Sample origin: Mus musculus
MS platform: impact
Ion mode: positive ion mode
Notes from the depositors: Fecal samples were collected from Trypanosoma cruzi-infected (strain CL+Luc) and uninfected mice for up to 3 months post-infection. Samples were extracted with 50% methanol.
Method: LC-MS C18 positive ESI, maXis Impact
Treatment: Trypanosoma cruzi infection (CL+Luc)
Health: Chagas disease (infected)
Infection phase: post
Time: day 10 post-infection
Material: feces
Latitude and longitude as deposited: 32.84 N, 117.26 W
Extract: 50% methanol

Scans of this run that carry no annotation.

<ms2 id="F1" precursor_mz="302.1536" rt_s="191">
<masses>70.074 84.088 86.103 107.056 110.077 114.061 116.076 117.064 120.087 130.070 132.087 136.082 142.071 144.087 158.096 159.097 160.100 170.066 175.123 184.092 231.125 285.129</masses>
<heights>5 9 6 4 9 9 12 6 8 15 35 7 11 9 5 100 11 17 7 4 23 6</heights>
</ms2>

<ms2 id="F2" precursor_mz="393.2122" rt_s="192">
<masses>70.073 84.088 86.105 110.077 119.055 120.086 129.109 130.072 130.092 136.083 146.066 167.076 167.102 175.124 182.089 185.170 216.091 240.094 266.037 279.141 300.113 393.212</masses>
<heights>9 12 24 19 7 31 10 12 16 22 12 9 7 8 7 14 30 9 9 10 15 100</heights>
</ms2>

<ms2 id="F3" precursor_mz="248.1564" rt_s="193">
<masses>84.088 91.061 103.061 104.068 107.055 112.118 113.077 119.055 120.063 129.145 131.055 155.124 156.127 178.083 179.090 182.078 197.100 207.086 210.072 211.079 225.095 226.099</masses>
<heights>14 11 6 6 13 21 12 7 9 5 11 56 4 4 7 6 5 5 15 5 100 13</heights>
</ms2>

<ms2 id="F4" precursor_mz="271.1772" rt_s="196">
<masses>84.087 105.075 107.056 108.059 112.118 113.077 121.071 133.072 134.079 135.050 148.057 149.065 150.073 151.079 155.123 163.080 165.096 191.075 206.120 223.032 229.207 241.042</masses>
<heights>19 6 100 8 40 11 17 6 6 18 9 8 51 7 55 21 22 47 12 11 6 13</heights>
</ms2>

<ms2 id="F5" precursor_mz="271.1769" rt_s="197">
<masses>84.088 105.075 107.055 108.059 112.118 113.077 121.071 129.144 133.070 134.078 135.050 148.057 149.064 150.073 151.079 155.123 163.080 165.096 191.075 197.133 206.123</masses>
<heights>19 4 100 8 43 14 10 7 5 5 16 9 4 45 8 48 22 21 40 4 11</heights>
</ms2>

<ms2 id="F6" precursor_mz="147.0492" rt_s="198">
<masses>65.047 75.028 91.061 92.065 103.058 105.051 107.057 119.055 121.072 128.055 129.053 147.048</masses>
<heights>13 6 100 10 4 14 4 25 4 37 20 9</heights>
</ms2>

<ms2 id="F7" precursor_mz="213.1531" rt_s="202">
<masses>79.061 84.968 91.061 93.076 95.056 97.072 103.062 105.050 105.077 107.057 107.091 109.071 121.072 133.108 135.123 136.125 151.119 159.123 167.073 178.134 185.076 195.096</masses>
<heights>16 12 12 26 7 6 6 15 15 10 23 7 8 11 100 9 9 5 6 6 8 20</heights>
</ms2>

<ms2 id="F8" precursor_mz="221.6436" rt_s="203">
<masses>107.055 108.059 116.057 134.066 144.050 148.044 162.061 163.064 206.122</masses>
<heights>100 6 7 10 14 5 71 6 22</heights>
</ms2>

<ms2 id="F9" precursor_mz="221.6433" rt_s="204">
<masses>105.051 107.055 108.059 121.070 134.065 144.050 162.060 163.063 206.122</masses>
<heights>4 100 8 6 6 8 40 4 19</heights>
</ms2>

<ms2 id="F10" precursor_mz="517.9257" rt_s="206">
<masses>86.103 130.071 134.066 136.082 159.097 160.102 177.106 180.072 195.082 204.106 206.121 221.097 239.107 257.117 267.102 289.143 317.137 342.169 374.195 392.205 440.256 489.221</masses>
<heights>21 38 25 21 99 19 37 21 39 29 19 48 20 39 28 100 29 48 54 39 18 16</heights>
</ms2>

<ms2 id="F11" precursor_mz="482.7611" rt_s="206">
<masses>70.074 86.104 110.076 116.077 120.087 136.081 142.129 147.119 158.095 159.098 175.125 185.098 187.149 188.151 211.150 213.093 215.144 223.113 226.124 229.160 239.144 425.218</masses>
<heights>10 23 11 10 13 13 6 9 8 10 9 10 100 12 22 18 27 11 10 12 9 13</heights>
</ms2>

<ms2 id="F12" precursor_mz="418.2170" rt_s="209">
<masses>86.104 98.068 124.045 130.072 132.087 132.106 134.066 136.081 142.070 143.123 159.097 160.101 170.065 177.106 179.087 180.070 189.128 195.080 221.097 257.118 289.143 342.168</masses>
<heights>15 7 8 38 38 13 7 7 7 11 100 16 55 13 7 7 7 10 15 8 16 7</heights>
</ms2>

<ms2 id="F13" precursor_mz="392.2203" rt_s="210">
<masses>70.073 84.089 86.104 88.083 98.103 110.079 120.086 130.071 136.082 147.119 155.124 156.081 166.092 171.155 175.122 199.149 200.154 201.127 228.051 235.116 319.175 320.180</masses>
<heights>6 8 17 6 50 7 24 6 7 6 10 5 9 16 6 47 6 6 6 10 100 19</heights>
</ms2>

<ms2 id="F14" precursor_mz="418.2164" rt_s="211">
<masses>86.103 120.087 130.071 130.092 132.086 132.107 134.067 136.082 143.125 159.097 160.099 170.065 177.106 187.150 195.082 215.144 221.097 257.118 289.146 340.164 415.266 416.135</masses>
<heights>21 21 36 10 41 10 11 17 14 100 17 39 15 14 12 13 14 13 28 9 9 11</heights>
</ms2>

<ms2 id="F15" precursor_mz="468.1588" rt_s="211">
<masses>72.088 107.055 120.087 136.081 137.066 149.065 179.076 205.139 206.122 207.123 235.148 236.133 250.147 276.212 277.197 294.221 306.220 307.205 324.231 352.076 455.257 468.159</masses>
<heights>2 3 2 2 7 2 2 4 39 2 3 24 5 2 5 4 3 4 4 2 15 100</heights>
</ms2>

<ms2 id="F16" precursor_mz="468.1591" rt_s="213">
<masses>86.103 107.055 120.087 137.066 149.065 177.059 179.076 205.136 206.122 235.149 236.133 250.147 277.196 279.173 294.222 307.204 324.233 455.257 468.159</masses>
<heights>5 8 6 18 5 4 6 5 100 5 36 22 7 6 5 7 8 53 100</heights>
</ms2>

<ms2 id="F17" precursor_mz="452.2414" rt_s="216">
<masses>86.104 100.083 120.087 146.087 147.090 156.073 200.145 206.123 213.165 229.160 239.178 241.159 259.169 299.187 425.239</masses>
<heights>13 27 9 100 9 6 6 4 7 12 5 6 21 5 4</heights>
</ms2>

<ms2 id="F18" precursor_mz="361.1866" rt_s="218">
<masses>120.087 137.066 289.166 290.168 291.170 361.186</masses>
<heights>5 5 100 15 5 75</heights>
</ms2>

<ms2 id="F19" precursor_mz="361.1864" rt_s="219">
<masses>86.103 110.077 116.076 120.087 170.066 289.166 290.171 361.187</masses>
<heights>10 6 5 11 4 100 13 68</heights>
</ms2>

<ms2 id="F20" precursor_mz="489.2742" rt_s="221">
<masses>86.103 98.103 110.078 116.077 119.066 120.087 136.082 145.066 147.061 159.098 163.092 171.154 181.104 199.149 200.152 227.145 232.148 260.141 263.142 276.175 279.173 425.221</masses>
<heights>16 12 6 25 7 35 11 21 24 6 6 15 19 100 11 34 12 6 26 12 8 5</heights>
</ms2>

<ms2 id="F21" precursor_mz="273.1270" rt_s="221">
<masses>84.087 103.060 107.056 112.119 130.069 134.067 135.050 144.085 155.124 157.093 162.061 163.065 165.095 196.116 201.066 234.956 252.961 273.129</masses>
<heights>30 4 17 9 5 6 4 6 6 4 100 8 5 5 5 17 5 18</heights>
</ms2>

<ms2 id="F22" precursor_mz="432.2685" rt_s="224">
<masses>86.103 120.087 130.070 130.092 136.081 137.086 147.119 159.098 170.066 187.113 199.184 215.107 228.067 233.093 249.163 251.107 260.201 273.128 279.101 280.105 328.189 378.167</masses>
<heights>47 11 12 18 100 14 23 22 10 32 10 29 30 10 15 13 19 37 43 9 12 24</heights>
</ms2>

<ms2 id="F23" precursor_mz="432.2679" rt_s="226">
<masses>72.089 86.104 110.078 120.088 130.092 136.081 137.085 147.118 159.096 187.111 215.106 228.068 249.164 251.107 260.200 263.142 273.128 274.129 279.101 328.189 378.171 429.249</masses>
<heights>9 55 10 12 16 100 8 19 13 22 31 65 14 19 16 13 12 8 39 12 12 8</heights>
</ms2>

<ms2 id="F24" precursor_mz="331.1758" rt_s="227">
<masses>241.199 251.182 259.156 260.161 269.193 287.203 315.053 331.177</masses>
<heights>5 6 100 10 11 6 7 96</heights>
</ms2>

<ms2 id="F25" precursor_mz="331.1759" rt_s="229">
<masses>110.078 137.101 241.199 251.183 259.155 259.212 260.159 269.192 273.167 287.203 315.050 331.176</masses>
<heights>5 5 7 6 98 6 12 12 7 7 5 100</heights>
</ms2>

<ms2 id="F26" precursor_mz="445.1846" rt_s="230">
<masses>86.103 107.056 110.078 120.087 131.076 132.088 136.082 156.081 159.098 170.065 173.135 180.107 185.169 206.121 213.165 216.107 277.196 377.218 442.271 443.226 443.273 445.185</masses>
<heights>26 8 11 19 11 10 13 8 20 8 11 13 13 46 9 8 7 42 9 10 8 100</heights>
</ms2>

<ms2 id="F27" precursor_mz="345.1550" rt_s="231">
<masses>85.035 86.101 116.075 120.087 130.074 149.104 158.102 159.095 170.066 190.126 201.103 227.085 243.093 263.078 273.136 274.137 287.152 299.107 309.089 327.102 343.208 345.156</masses>
<heights>6 6 5 7 4 5 6 5 5 8 4 5 5 5 100 9 18 13 7 12 5 91</heights>
</ms2>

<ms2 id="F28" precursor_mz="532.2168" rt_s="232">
<masses>86.104 110.077 116.077 120.087 130.092 156.081 159.096 163.126 206.123 212.122 225.165 243.176 245.154 257.145 258.145 263.143 273.153 285.137 380.214 529.318 530.198 532.218</masses>
<heights>4 9 4 7 4 3 3 2 4 4 5 4 6 9 4 6 2 8 4 3 4 100</heights>
</ms2>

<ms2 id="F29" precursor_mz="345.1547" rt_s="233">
<masses>84.051 86.104 110.079 116.079 120.088 121.106 130.072 131.091 132.087 137.137 144.084 147.122 175.114 251.085 273.134 281.096 287.149 299.104 309.090 327.100 328.164 345.156</masses>
<heights>7 8 7 8 8 7 9 10 7 12 7 9 7 8 100 8 12 13 9 9 7 84</heights>
</ms2>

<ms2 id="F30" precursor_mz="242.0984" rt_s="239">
<masses>94.047 107.056 122.042 137.065 138.069 150.072 160.997 174.049 179.007 180.012 187.081 193.022 197.017 198.025 205.089 210.025 211.033 211.080 215.027 229.089 238.018 242.098</masses>
<heights>7 4 17 100 8 9 24 6 39 4 6 5 42 5 5 5 5 8 29 13 4 4</heights>
</ms2>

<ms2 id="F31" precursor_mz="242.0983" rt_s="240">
<masses>94.048 110.077 122.042 137.066 138.070 150.072 160.996 174.049 179.007 180.015 187.081 192.011 193.022 197.017 211.080 215.027 216.031 229.042 229.091 242.098</masses>
<heights>7 6 18 100 7 7 24 5 36 4 5 5 5 32 5 34 5 7 11 10</heights>
</ms2>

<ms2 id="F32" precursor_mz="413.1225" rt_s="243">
<masses>86.103 107.090 120.085 124.082 130.072 131.075 137.064 143.125 147.048 147.120 175.120 218.060 220.137 237.163 245.195 250.152 391.100 393.227 395.245 410.226 411.236 413.122</masses>
<heights>19 13 26 10 16 13 19 26 14 14 11 21 16 11 11 14 14 21 21 14 100 54</heights>
</ms2>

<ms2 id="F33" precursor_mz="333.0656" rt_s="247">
<masses>107.055 107.091 110.072 130.072 132.086 147.124 151.044 159.097 213.110 226.075 227.122 229.136 241.102 242.102 243.119 257.132 259.156 283.111 285.127 331.178 331.214 333.068</masses>
<heights>8 9 10 9 9 10 9 24 9 10 8 21 21 12 28 100 9 9 46 10 18 55</heights>
</ms2>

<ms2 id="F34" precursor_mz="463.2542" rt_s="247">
<masses>86.105 104.060 110.078 120.087 133.036 147.119 150.062 156.082 159.098 192.108 282.193 285.166 344.178 391.233 392.237 393.238 461.249 463.254</masses>
<heights>4 3 13 7 4 3 8 21 3 4 4 4 9 77 17 3 4 100</heights>
</ms2>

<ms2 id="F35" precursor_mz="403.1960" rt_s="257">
<masses>273.169 331.176 332.179 345.192 403.196</masses>
<heights>9 100 21 11 87</heights>
</ms2>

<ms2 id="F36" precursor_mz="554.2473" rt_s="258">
<masses>110.077 120.088 148.010 156.081 229.157 337.257 462.270 468.308 479.284 500.215 518.231 536.237 537.238 538.239 551.306 552.238 552.311 554.247</masses>
<heights>2 2 3 3 2 2 2 3 2 2 4 34 8 3 6 3 2 100</heights>
</ms2>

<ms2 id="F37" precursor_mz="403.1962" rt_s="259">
<masses>81.079 86.104 120.085 121.108 137.063 145.107 159.119 213.164 273.170 331.136 331.177 332.177 345.192 401.288 403.199</masses>
<heights>4 4 8 6 4 4 4 4 16 6 100 17 10 6 76</heights>
</ms2>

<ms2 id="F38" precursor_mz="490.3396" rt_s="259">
<masses>85.036 86.103 116.076 119.090 120.088 121.107 125.103 144.108 145.107 185.168 213.164 233.169 247.208 265.221 275.204 279.174 293.215 294.216 349.075 359.226 367.180 490.339</masses>
<heights>10 6 8 4 19 4 4 8 4 6 6 8 7 7 12 5 22 7 4 4 4 100</heights>
</ms2>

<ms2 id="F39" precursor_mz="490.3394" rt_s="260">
<masses>85.035 86.103 116.076 120.086 147.119 185.171 213.165 233.167 261.159 265.218 275.207 279.134 293.217 322.089 337.110 343.173 349.074 350.072 367.175 377.242 410.258 490.340</masses>
<heights>14 14 17 50 12 15 12 24 9 10 13 9 11 14 8 8 23 9 8 9 14 100</heights>
</ms2>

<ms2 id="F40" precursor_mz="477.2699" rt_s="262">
<masses>126.028 247.092 333.180 351.188 352.193 369.196 405.249 406.252 477.269</masses>
<heights>3 4 6 11 4 7 80 20 100</heights>
</ms2>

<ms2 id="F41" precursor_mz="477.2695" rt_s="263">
<masses>120.088 126.027 337.257 351.187 352.192 369.198 405.250 406.254 451.165 462.273 475.248 477.269</masses>
<heights>4 7 4 9 4 7 86 22 4 5 4 100</heights>
</ms2>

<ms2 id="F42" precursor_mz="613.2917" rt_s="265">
<masses>148.009 207.119 235.111 337.255 343.168 344.173 365.151 366.154 395.258 462.269 463.270 480.281 484.249 490.234 502.262 520.272 536.237 537.242 554.249 591.318 592.325 613.301</masses>
<heights>17 13 13 24 76 18 100 28 18 76 27 20 26 24 19 17 81 18 14 36 17 55</heights>
</ms2>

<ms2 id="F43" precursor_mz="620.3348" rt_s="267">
<masses>136.081 148.010 206.122 207.120 235.112 277.195 373.179 395.258 454.273 455.270 465.224 466.235 472.283 473.285 484.251 485.254 502.261 503.267 520.270 521.273 522.250 620.334</masses>
<heights>20 73 87 34 18 75 48 47 76 27 19 36 53 25 84 22 65 21 100 22 22 21</heights>
</ms2>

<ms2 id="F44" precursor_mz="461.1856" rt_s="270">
<masses>120.086 130.054 137.065 148.065 191.071 199.154 250.147 304.197 314.108 323.099 323.127 364.146 372.155 372.653 373.147 384.156 393.164 438.676 439.174 452.178 459.284 461.187</masses>
<heights>5 8 15 9 6 6 7 6 7 7 6 12 13 23 18 7 8 7 8 7 10 100</heights>
</ms2>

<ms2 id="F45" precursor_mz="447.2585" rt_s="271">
<masses>110.077 134.034 137.066 156.082 293.214 351.184 375.238 376.243 377.245 445.261 447.259</masses>
<heights>5 5 5 5 4 4 100 22 4 4 97</heights>
</ms2>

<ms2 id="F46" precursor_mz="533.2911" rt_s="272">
<masses>85.035 126.027 130.093 144.107 145.108 147.121 148.009 149.103 159.123 211.152 229.163 247.176 337.254 369.200 407.290 408.277 409.282 483.365 500.218 531.292 531.328 533.291</masses>
<heights>12 38 8 9 9 11 9 9 8 9 11 22 10 11 11 49 20 8 9 23 23 100</heights>
</ms2>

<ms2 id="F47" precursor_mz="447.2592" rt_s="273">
<masses>156.082 375.238 376.241 445.261 447.259</masses>
<heights>4 100 22 4 88</heights>
</ms2>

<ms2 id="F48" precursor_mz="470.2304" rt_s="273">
<masses>110.077 156.082 225.165 345.148 346.153 347.160 351.187 467.273 468.306</masses>
<heights>7 12 4 100 21 4 7 4 17</heights>
</ms2>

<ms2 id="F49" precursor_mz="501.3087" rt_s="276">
<masses>86.103 98.103 116.076 126.028 132.087 134.102 159.122 208.069 213.166 217.174 218.176 229.161 245.169 246.171 273.164 274.166 337.256 462.271 463.273 464.282 499.291</masses>
<heights>12 30 16 8 15 17 4 4 4 58 10 10 100 22 48 10 10 8 6 5 4</heights>
</ms2>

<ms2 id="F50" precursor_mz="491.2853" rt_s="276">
<masses>233.170 351.188 369.197 419.264 420.267 421.270 489.317 491.285</masses>
<heights>3 8 8 71 13 4 4 100</heights>
</ms2>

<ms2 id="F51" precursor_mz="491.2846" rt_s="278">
<masses>120.088 233.169 261.166 351.189 367.132 369.197 419.264 420.267 489.313 491.285</masses>
<heights>3 3 3 6 4 5 67 17 3 100</heights>
</ms2>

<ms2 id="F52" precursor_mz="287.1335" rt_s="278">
<masses>84.089 85.036 95.093 98.979 102.098 105.074 119.091 133.106 144.108 147.122 157.107 162.118 163.975 171.122 181.985 189.027 199.995 201.992 203.104 218.004 254.005 275.132</masses>
<heights>6 70 9 6 6 7 8 9 16 12 6 73 40 7 100 6 100 7 8 19 8 13</heights>
</ms2>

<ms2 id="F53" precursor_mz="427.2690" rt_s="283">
<masses>91.060 93.077 95.094 107.093 109.108 135.121 137.066 145.106 147.122 157.108 159.122 165.098 171.121 209.137 213.141 253.198 337.201 338.203 353.250 371.258 425.245 427.270</masses>
<heights>2 2 2 4 3 2 5 4 2 2 4 4 2 2 2 2 9 2 7 5 4 100</heights>
</ms2>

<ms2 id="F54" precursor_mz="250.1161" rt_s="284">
<masses>105.077 134.052 135.122 165.026 167.028 182.055 183.059 184.051 188.066 194.056 205.027 206.079</masses>
<heights>6 56 4 11 7 100 7 4 4 9 4 4</heights>
</ms2>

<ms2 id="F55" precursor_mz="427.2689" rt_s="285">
<masses>81.075 105.075 109.108 119.091 137.065 147.121 159.122 170.107 171.118 335.232 337.200 353.249 354.264 367.184 371.261 372.263 385.191 386.200 403.204 404.203 425.251 427.268</masses>
<heights>5 8 5 4 8 7 8 4 5 5 7 25 6 9 17 7 26 6 24 7 10 100</heights>
</ms2>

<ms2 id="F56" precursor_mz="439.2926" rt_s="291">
<masses>85.036 103.082 123.049 131.076 132.079 137.066 142.035 149.065 149.101 177.059 249.187 250.145 267.177 277.183 308.069 325.110 351.089 353.252 382.323 422.167 437.119 437.263</masses>
<heights>8 23 11 62 9 100 9 8 8 27 10 13 10 9 28 9 43 8 11 11 8 8</heights>
</ms2>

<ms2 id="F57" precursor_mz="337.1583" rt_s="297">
<masses>117.040 144.086 145.035 146.038 149.065 177.059 178.062</masses>
<heights>16 27 81 7 15 100 8</heights>
</ms2>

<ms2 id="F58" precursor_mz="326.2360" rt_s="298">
<masses>79.061 86.104 91.062 93.077 107.091 119.091 121.071 121.106 123.086 131.092 132.108 133.107 135.085 135.123 149.138 151.118 153.133 159.123 177.133 208.174 225.134 324.236</masses>
<heights>17 53 14 22 17 9 10 8 10 21 42 66 11 25 24 18 9 28 18 13 29 100</heights>
</ms2>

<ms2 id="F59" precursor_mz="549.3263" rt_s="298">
<masses>121.107 145.107 161.138 177.060 187.153 355.266 381.318 382.322 397.310 399.328 400.336 417.336 427.198 445.206 455.313 463.218 477.306 478.306 481.241 546.343 547.361 549.326</masses>
<heights>2 2 2 2 3 2 12 2 3 9 2 4 4 3 8 3 27 8 2 5 26 100</heights>
</ms2>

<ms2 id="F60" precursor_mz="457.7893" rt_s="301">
<masses>131.076 133.108 135.123 137.101 145.106 149.101 159.121 173.135 189.131 337.257 351.186 355.268 363.217 369.197 389.253 390.255 411.276 429.236 431.263 447.244 455.260 456.262</masses>
<heights>11 5 6 6 6 16 8 6 7 5 10 18 14 5 100 10 5 8 6 13 14 9</heights>
</ms2>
